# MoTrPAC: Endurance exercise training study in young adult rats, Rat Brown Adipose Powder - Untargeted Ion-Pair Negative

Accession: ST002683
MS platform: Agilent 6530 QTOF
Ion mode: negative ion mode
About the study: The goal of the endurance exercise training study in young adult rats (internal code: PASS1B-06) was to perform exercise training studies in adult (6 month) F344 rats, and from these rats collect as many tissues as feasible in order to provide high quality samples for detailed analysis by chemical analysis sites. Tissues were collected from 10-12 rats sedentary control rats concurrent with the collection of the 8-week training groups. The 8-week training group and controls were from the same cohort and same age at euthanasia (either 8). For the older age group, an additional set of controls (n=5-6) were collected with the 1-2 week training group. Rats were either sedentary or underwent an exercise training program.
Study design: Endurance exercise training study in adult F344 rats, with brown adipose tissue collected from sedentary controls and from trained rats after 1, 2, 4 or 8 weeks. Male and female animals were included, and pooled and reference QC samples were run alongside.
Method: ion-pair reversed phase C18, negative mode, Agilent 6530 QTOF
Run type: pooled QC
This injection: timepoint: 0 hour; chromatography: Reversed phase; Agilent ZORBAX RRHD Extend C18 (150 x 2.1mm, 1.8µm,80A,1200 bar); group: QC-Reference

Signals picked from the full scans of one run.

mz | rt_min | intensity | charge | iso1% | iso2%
617.271 | 14.47 | 1.3e4 | 1 | 38 | 15
983.969 | 14.52 | 7.5e3 | - | - | -
205.152 | 14.53 | 2.1e4 | - | - | -
388.232 | 14.53 | 9.0e3 | - | - | -
581.316 | 14.57 | 1.1e4 | 1 | 29 | -
905.987 | 14.58 | 1.1e4 | 1 | 30 | 20
990.966 | 14.58 | 8.8e3 | - | - | -
309.167 | 14.60 | 1.6e4 | - | - | -
736.037 | 14.60 | 1.5e4 | - | - | -
821.011 | 14.60 | 1.2e4 | 1 | 25 | 13
623.328 | 14.63 | 3.6e4 | 1 | 40 | 19
730.285 | 14.63 | 2.1e4 | - | - | -
985.210 | 14.63 | 1.2e4 | 1 | 38 | 25
824.533 | 14.63 | 1.1e4 | - | - | -
311.160 | 14.65 | 1.2e6 | 1 | 19 | 5
575.358 | 14.65 | 1.4e5 | 1 | 32 | 10
396.135 | 14.65 | 9.9e4 | 1 | 21 | 6
301.158 | 14.65 | 5.1e4 | 1 | 25 | 8
361.178 | 14.65 | 4.8e4 | 1 | 25 | -
481.111 | 14.65 | 4.3e4 | 1 | 20 | 10
645.310 | 14.65 | 3.7e4 | 1 | 47 | -
566.086 | 14.65 | 3.2e4 | 1 | 23 | 9
651.062 | 14.65 | 2.3e4 | 1 | 25 | 10
900.236 | 14.65 | 1.6e4 | 1 | 41 | -
393.162 | 14.65 | 1.3e4 | 1 | 25 | -
1070.186 | 14.65 | 7.7e3 | 1 | 45 | 23
815.261 | 14.68 | 2.0e4 | 1 | 40 | 19
353.192 | 14.68 | 1.3e4 | - | - | -
199.168 | 14.68 | 1.1e4 | - | - | -
421.215 | 14.70 | 8.5e4 | - | - | -
619.278 | 14.77 | 3.0e4 | 1 | 33 | -
656.820 | 14.77 | 8.2e3 | - | - | -
571.844 | 14.78 | 1.0e4 | - | - | -
401.894 | 14.78 | 9.1e3 | - | - | -
544.267 | 14.82 | 1.4e4 | 1 | 33 | 9
325.185 | 14.85 | 9.2e5 | - | - | -
589.389 | 14.85 | 9.3e4 | 1 | 34 | 11
410.162 | 14.85 | 7.6e4 | 1 | 24 | 7
327.189 | 14.85 | 5.9e4 | 1 | 17 | 3
495.140 | 14.85 | 3.5e4 | 1 | 24 | 9
651.376 | 14.85 | 2.0e4 | 1 | 50 | 18
673.358 | 14.85 | 1.9e4 | 1 | 41 | -
843.313 | 14.85 | 1.2e4 | - | - | -
407.187 | 14.85 | 1.2e4 | 1 | 22 | 11
653.298 | 14.85 | 9.7e3 | 1 | 38 | -
386.237 | 14.85 | 9.4e3 | 1 | 35 | -
293.179 | 14.87 | 6.0e4 | 1 | 13 | 6
580.117 | 14.87 | 2.8e4 | 1 | 24 | 11
555.305 | 14.87 | 1.3e4 | 1 | 37 | 13
557.384 | 14.87 | 7.9e3 | 1 | 38 | -
844.517 | 14.88 | 7.6e3 | 1 | 54 | -
581.321 | 14.90 | 3.7e4 | 1 | 30 | -
578.347 | 14.90 | 1.6e4 | - | - | -
665.095 | 14.92 | 2.2e4 | 1 | 24 | -
750.072 | 14.92 | 1.6e4 | - | - | -
758.336 | 14.92 | 1.2e4 | - | - | -
928.291 | 14.92 | 9.2e3 | - | - | -
629.321 | 14.95 | 1.9e4 | 1 | 31 | -
868.518 | 14.97 | 1.6e4 | 1 | 50 | 21
953.495 | 14.97 | 7.7e3 | 1 | 53 | -
605.321 | 14.98 | 1.7e5 | 1 | 30 | 7
602.346 | 14.98 | 7.3e4 | 1 | 36 | 8
500.279 | 14.98 | 5.1e4 | 1 | 28 | 5
690.299 | 14.98 | 2.7e4 | 1 | 28 | 7
775.276 | 14.98 | 1.6e4 | 1 | 34 | 9
860.253 | 14.98 | 1.6e4 | 1 | 37 | 11
585.256 | 14.98 | 1.2e4 | 1 | 28 | -
945.231 | 14.98 | 1.0e4 | 1 | 42 | -
718.417 | 15.00 | 3.5e4 | 1 | 45 | 13
571.290 | 15.00 | 1.1e4 | - | - | -
655.422 | 15.00 | 8.5e3 | 1 | 44 | -
476.278 | 15.02 | 9.7e3 | 1 | 39 | -
1124.653 | 15.02 | 7.8e3 | 1 | 49 | 27
581.321 | 15.03 | 2.5e5 | 1 | 29 | 6
578.346 | 15.03 | 1.2e5 | 1 | 29 | 7
666.298 | 15.03 | 3.8e4 | 1 | 33 | 7
836.253 | 15.03 | 2.4e4 | 1 | 37 | 10
921.231 | 15.03 | 1.7e4 | 1 | 33 | 10
1100.653 | 15.03 | 1.2e4 | 1 | 66 | 25
1006.208 | 15.03 | 1.0e4 | 1 | 31 | 15
1091.185 | 15.03 | 7.6e3 | 1 | 44 | 16
751.276 | 15.05 | 1.8e4 | 1 | 35 | 9
339.200 | 15.06 | 2.2e5 | 1 | 23 | 6
603.404 | 15.06 | 2.1e4 | 1 | 37 | 14
362.237 | 15.06 | 1.8e4 | 1 | 18 | -
980.016 | 15.06 | 1.1e4 | - | - | -
858.532 | 15.06 | 1.1e4 | 1 | 47 | 21
698.287 | 15.08 | 1.1e5 | 1 | 35 | 9
695.313 | 15.08 | 9.0e4 | 1 | 39 | 9
424.178 | 15.08 | 2.0e4 | 1 | 28 | 7
337.205 | 15.08 | 1.6e4 | 1 | 19 | -
509.155 | 15.10 | 1.3e4 | 1 | 21 | 11
307.194 | 15.11 | 1.1e4 | 1 | 19 | -
679.110 | 15.11 | 1.0e4 | - | - | -
595.385 | 15.13 | 2.1e4 | 1 | 39 | 11
557.321 | 15.15 | 7.2e4 | 1 | 35 | 8
554.346 | 15.15 | 2.9e4 | 1 | 32 | -
642.299 | 15.15 | 1.3e4 | 1 | 35 | -
727.275 | 15.15 | 1.0e4 | 1 | 37 | -
812.253 | 15.15 | 1.0e4 | 1 | 38 | -
897.229 | 15.15 | 9.1e3 | - | - | -
388.252 | 15.16 | 2.0e4 | 1 | 21 | 7
522.283 | 15.16 | 1.0e4 | 1 | 40 | -
381.232 | 15.18 | 1.1e4 | - | - | -
486.876 | 15.18 | 1.1e4 | - | - | -
594.132 | 15.18 | 1.0e4 | - | - | -
741.809 | 15.18 | 9.9e3 | - | - | -
996.742 | 15.18 | 8.6e3 | - | - | -
764.087 | 15.18 | 8.0e3 | - | - | -
301.217 | 15.23 | 3.7e4 | 1 | 23 | -
527.338 | 15.23 | 1.7e4 | - | - | -
607.336 | 15.23 | 1.5e4 | 1 | 31 | -
571.854 | 15.23 | 1.3e4 | - | - | -
524.319 | 15.23 | 1.2e4 | 1 | 26 | -
656.832 | 15.23 | 1.2e4 | - | - | -
826.787 | 15.23 | 9.6e3 | - | - | -
255.233 | 15.23 | 9.4e3 | 1 | 25 | -
911.764 | 15.23 | 8.3e3 | - | - | -
544.327 | 15.25 | 2.7e4 | 1 | 32 | -
583.337 | 15.25 | 2.0e4 | 1 | 34 | -
549.320 | 15.25 | 8.1e3 | 1 | 28 | 14
580.362 | 15.25 | 7.5e3 | - | - | -
452.278 | 15.28 | 3.4e4 | 1 | 23 | 4
362.195 | 15.28 | 1.2e4 | 1 | 26 | -
359.221 | 15.28 | 8.5e3 | 1 | 31 | -
277.217 | 15.30 | 1.5e5 | 1 | 22 | 2
772.550 | 15.30 | 2.4e4 | 1 | 46 | 10
897.232 | 15.30 | 2.3e4 | 1 | 33 | -
557.322 | 15.31 | 5.7e5 | 1 | 28 | 6
554.347 | 15.31 | 3.5e5 | 1 | 29 | 6
1052.654 | 15.31 | 7.3e4 | 1 | 55 | 19
227.202 | 15.31 | 7.1e4 | 1 | 16 | -
642.299 | 15.31 | 6.4e4 | 1 | 31 | 7
1137.631 | 15.31 | 3.2e4 | 1 | 54 | 22
727.276 | 15.31 | 3.0e4 | 1 | 29 | 7
639.324 | 15.31 | 1.7e4 | 1 | 33 | 12
636.350 | 15.31 | 1.4e4 | 1 | 37 | -
722.534 | 15.31 | 1.2e4 | 1 | 44 | -
1049.680 | 15.31 | 9.6e3 | 1 | 48 | 21
812.254 | 15.33 | 3.8e4 | 1 | 27 | 9
146.966 | 15.35 | 5.9e4 | - | - | -
982.209 | 15.35 | 1.6e4 | 1 | 34 | 12
351.221 | 15.35 | 8.5e3 | - | - | -
1067.186 | 15.36 | 1.3e4 | 1 | 34 | 11
413.291 | 15.36 | 1.1e4 | - | - | -
550.335 | 15.36 | 8.6e3 | 1 | 29 | -
1152.164 | 15.36 | 8.5e3 | - | - | -
321.211 | 15.38 | 1.7e4 | 1 | 19 | -
478.294 | 15.40 | 3.5e4 | 1 | 23 | -
583.337 | 15.43 | 1.3e5 | 1 | 30 | 7
580.363 | 15.43 | 5.3e4 | 1 | 30 | 6
668.314 | 15.43 | 2.5e4 | 1 | 26 | 8
838.270 | 15.43 | 1.9e4 | 1 | 34 | 10
753.292 | 15.43 | 1.4e4 | 1 | 34 | 8
923.248 | 15.43 | 1.2e4 | 1 | 39 | 12
1008.224 | 15.43 | 1.0e4 | 1 | 29 | 14
1093.202 | 15.43 | 8.5e3 | 1 | 28 | 14
335.221 | 15.45 | 1.6e4 | 1 | 17 | -
253.217 | 15.46 | 1.5e5 | 1 | 18 | -
338.195 | 15.46 | 1.3e4 | - | - | -
327.233 | 15.48 | 2.1e5 | 1 | 22 | 3
412.210 | 15.48 | 1.7e4 | 1 | 25 | -
409.236 | 15.48 | 1.2e4 | 1 | 25 | -
413.291 | 15.50 | 1.1e4 | 1 | 33 | -
599.320 | 15.53 | 7.4e4 | 1 | 33 | 9
684.297 | 15.53 | 1.7e4 | 1 | 35 | 10
241.217 | 15.53 | 9.7e3 | - | - | -
769.275 | 15.53 | 9.5e3 | 1 | 36 | -
854.253 | 15.53 | 7.9e3 | 1 | 36 | -
436.283 | 15.55 | 3.8e4 | 1 | 24 | 5
521.261 | 15.55 | 8.8e3 | 1 | 26 | -
303.233 | 15.58 | 5.7e5 | 1 | 22 | 3
388.210 | 15.58 | 4.6e4 | 1 | 26 | 3
385.236 | 15.58 | 2.8e4 | 1 | 28 | 4
629.455 | 15.58 | 1.5e4 | 1 | 41 | 14
607.473 | 15.58 | 1.2e4 | 1 | 45 | -
541.326 | 15.58 | 8.9e3 | 1 | 31 | -
473.283 | 15.60 | 7.2e4 | 1 | 31 | 5
524.299 | 15.61 | 2.9e4 | 1 | 28 | -
609.277 | 15.61 | 9.0e3 | 1 | 26 | -
390.269 | 15.63 | 1.4e4 | 1 | 26 | -
605.454 | 15.63 | 7.9e3 | - | - | -
571.337 | 15.65 | 2.0e4 | 1 | 29 | 8
279.233 | 15.66 | 2.6e6 | 1 | 18 | 2
559.473 | 15.66 | 1.4e5 | 1 | 40 | 10
364.211 | 15.66 | 1.2e5 | 1 | 18 | 3
581.455 | 15.66 | 9.7e4 | 1 | 41 | 9
462.299 | 15.66 | 2.3e4 | 1 | 30 | 13
241.217 | 15.66 | 1.6e4 | 1 | 15 | -
446.213 | 15.66 | 1.5e4 | 1 | 23 | -
461.144 | 15.66 | 1.2e4 | 1 | 27 | 44
666.433 | 15.66 | 1.0e4 | 1 | 42 | -
449.188 | 15.66 | 9.7e3 | 1 | 22 | -
883.677 | 15.66 | 9.0e3 | 1 | 59 | 22
361.236 | 15.68 | 9.6e4 | 1 | 22 | 3
663.458 | 15.68 | 1.5e4 | 1 | 39 | 10
443.240 | 15.68 | 1.1e4 | 1 | 27 | -
656.832 | 15.71 | 1.7e4 | 1 | 8 | 7
826.786 | 15.71 | 1.6e4 | - | - | -
996.742 | 15.73 | 1.4e4 | 1 | 10 | 10
329.249 | 15.75 | 1.8e5 | 1 | 23 | 4
414.226 | 15.75 | 1.5e4 | 1 | 24 | -
411.252 | 15.75 | 1.0e4 | 1 | 30 | -
543.341 | 15.76 | 1.0e4 | 1 | 37 | 11
670.329 | 15.78 | 1.5e4 | - | - | -
840.285 | 15.78 | 1.5e4 | 1 | 35 | 16
755.307 | 15.78 | 1.3e4 | 1 | 35 | 9
585.352 | 15.80 | 8.7e4 | 1 | 29 | 6
582.378 | 15.80 | 3.6e4 | 1 | 31 | 6
267.233 | 15.80 | 2.4e4 | 1 | 22 | -
925.262 | 15.80 | 1.1e4 | 1 | 27 | 13
1010.239 | 15.80 | 8.7e3 | 1 | 32 | -
401.899 | 15.81 | 1.3e4 | - | - | -
415.307 | 15.81 | 1.2e4 | 1 | 33 | -
982.991 | 15.83 | 2.7e4 | - | - | -
59.014 | 15.85 | 1.6e4 | - | - | -
389.301 | 15.85 | 1.1e4 | - | - | -
571.854 | 15.86 | 1.9e4 | 1 | 6 | -
741.809 | 15.86 | 1.8e4 | - | - | -
1081.719 | 15.86 | 1.3e4 | 1 | 10 | 11
486.876 | 15.88 | 1.7e4 | - | - | -
911.764 | 15.90 | 1.6e4 | 1 | 9 | -
1166.697 | 15.90 | 1.2e4 | 1 | 12 | -
305.249 | 15.91 | 7.1e4 | 1 | 22 | 3
735.243 | 15.95 | 1.2e4 | 1 | 23 | 7
650.264 | 15.95 | 1.2e4 | 1 | 29 | -
820.220 | 15.95 | 8.8e3 | 1 | 22 | -
480.310 | 15.96 | 9.2e4 | 1 | 27 | 4
565.287 | 15.96 | 1.8e4 | 1 | 29 | 7
1003.674 | 15.98 | 1.1e4 | 1 | 54 | 14
415.307 | 15.98 | 1.1e4 | 1 | 33 | -
585.353 | 16.01 | 6.1e5 | 1 | 29 | 6
582.378 | 16.01 | 3.6e5 | 1 | 31 | 7
670.330 | 16.01 | 7.2e4 | 1 | 29 | 8
1108.716 | 16.01 | 5.4e4 | 1 | 61 | 20
755.307 | 16.01 | 3.5e4 | 1 | 33 | 9
1193.693 | 16.01 | 2.2e4 | 1 | 65 | 24
667.356 | 16.01 | 1.9e4 | 1 | 32 | 10
664.380 | 16.01 | 1.8e4 | 1 | 33 | 9
1105.741 | 16.01 | 7.7e3 | 1 | 53 | 28
778.597 | 16.05 | 8.1e4 | 1 | 45 | 12
840.285 | 16.05 | 4.1e4 | 1 | 34 | 12
860.600 | 16.05 | 8.3e3 | 1 | 58 | 14
863.574 | 16.05 | 7.7e3 | 1 | 45 | 30
255.233 | 16.06 | 1.8e6 | 1 | 16 | 2
511.473 | 16.06 | 1.6e5 | 1 | 33 | 7
340.211 | 16.06 | 8.2e4 | 1 | 19 | 3
337.236 | 16.06 | 8.0e4 | 1 | 19 | 4
533.455 | 16.06 | 6.0e4 | 1 | 31 | 7
925.263 | 16.06 | 2.9e4 | 1 | 34 | 11
1010.240 | 16.06 | 1.9e4 | 1 | 38 | 11
1095.217 | 16.06 | 1.6e4 | 1 | 35 | 11
422.213 | 16.06 | 1.3e4 | 1 | 21 | -
419.239 | 16.06 | 1.1e4 | 1 | 21 | -
615.458 | 16.06 | 8.3e3 | 1 | 41 | -
1180.195 | 16.08 | 1.3e4 | 1 | 29 | 15
437.144 | 16.08 | 8.4e3 | 1 | 28 | 42
612.344 | 16.11 | 7.5e3 | 1 | 38 | -
537.489 | 16.15 | 1.0e4 | 1 | 39 | 10
559.471 | 16.15 | 7.8e3 | 1 | 36 | -
331.265 | 16.18 | 1.7e5 | 1 | 26 | 4
635.503 | 16.18 | 1.5e4 | 1 | 51 | 17
804.614 | 16.18 | 1.3e4 | 1 | 62 | -
416.242 | 16.18 | 1.0e4 | 1 | 28 | -
281.249 | 16.20 | 2.7e6 | 1 | 19 | 2
563.505 | 16.20 | 2.2e5 | 1 | 40 | 9
366.226 | 16.20 | 1.2e5 | 1 | 21 | 4
363.252 | 16.20 | 9.8e4 | 1 | 22 | 3
585.487 | 16.20 | 9.0e4 | 1 | 40 | 9
448.229 | 16.20 | 1.5e4 | 1 | 23 | -
463.160 | 16.20 | 1.2e4 | 1 | 21 | 38
445.255 | 16.20 | 1.2e4 | 1 | 26 | 5
667.490 | 16.20 | 1.2e4 | 1 | 51 | -
670.464 | 16.20 | 9.1e3 | 1 | 48 | 13
451.205 | 16.20 | 8.4e3 | 1 | 22 | -
1166.696 | 16.23 | 1.1e4 | - | - | -
464.315 | 16.28 | 4.3e4 | 1 | 24 | 5
826.786 | 16.28 | 1.8e4 | - | - | -
549.292 | 16.30 | 9.3e3 | 1 | 27 | -
269.248 | 16.33 | 2.4e4 | 1 | 26 | -
445.368 | 16.40 | 1.3e4 | 1 | 39 | -
307.264 | 16.43 | 1.0e5 | 1 | 21 | 3
1081.719 | 16.43 | 1.3e4 | - | - | -
389.268 | 16.43 | 7.6e3 | 1 | 30 | -
470.261 | 16.45 | 2.8e4 | 1 | 32 | 13
599.368 | 16.45 | 7.8e3 | 1 | 33 | -
978.595 | 16.51 | 5.0e4 | 1 | 63 | 25
269.248 | 16.51 | 3.3e4 | 1 | 23 | -
915.599 | 16.51 | 2.6e4 | 1 | 55 | 25
295.264 | 16.64 | 1.4e4 | 1 | 21 | -
762.540 | 16.73 | 3.0e4 | 1 | 45 | -
417.322 | 16.73 | 1.3e4 | 1 | 22 | -
759.566 | 16.73 | 1.2e4 | - | - | -
847.524 | 16.74 | 8.0e3 | - | - | -
721.314 | 16.81 | 9.4e3 | 1 | 36 | -
614.355 | 16.83 | 7.6e4 | 1 | 37 | 9
551.359 | 16.83 | 4.6e4 | 1 | 35 | 8
283.264 | 16.83 | 2.1e4 | 1 | 24 | -
636.336 | 16.83 | 1.6e4 | 1 | 34 | 10
806.292 | 16.83 | 7.5e3 | 1 | 43 | 12
762.567 | 16.91 | 3.0e4 | - | - | -
640.370 | 16.91 | 1.3e4 | 1 | 37 | 10
577.375 | 16.91 | 9.3e3 | 1 | 43 | -
847.528 | 16.98 | 7.9e3 | - | - | -
283.264 | 17.04 | 1.1e6 | 1 | 20 | 2
567.535 | 17.04 | 6.6e4 | 1 | 40 | 8
368.241 | 17.04 | 6.5e4 | 1 | 20 | 4
365.267 | 17.04 | 5.5e4 | 1 | 26 | 5
589.517 | 17.04 | 3.0e4 | 1 | 43 | 9
951.895 | 17.04 | 2.2e4 | 1 | 81 | 37
985.831 | 17.04 | 1.0e4 | 1 | 67 | 26
450.244 | 17.04 | 9.6e3 | 1 | 22 | -
447.270 | 17.04 | 7.7e3 | 1 | 28 | -
309.280 | 17.14 | 2.1e5 | 1 | 24 | 4
391.283 | 17.14 | 1.5e4 | 1 | 25 | -
394.258 | 17.14 | 1.4e4 | 1 | 27 | -
977.912 | 17.14 | 8.3e3 | 1 | 80 | 36
409.311 | 17.23 | 8.3e3 | 1 | 37 | -
463.288 | 17.29 | 8.1e3 | 1 | 34 | -
297.280 | 17.39 | 1.0e4 | 1 | 22 | -
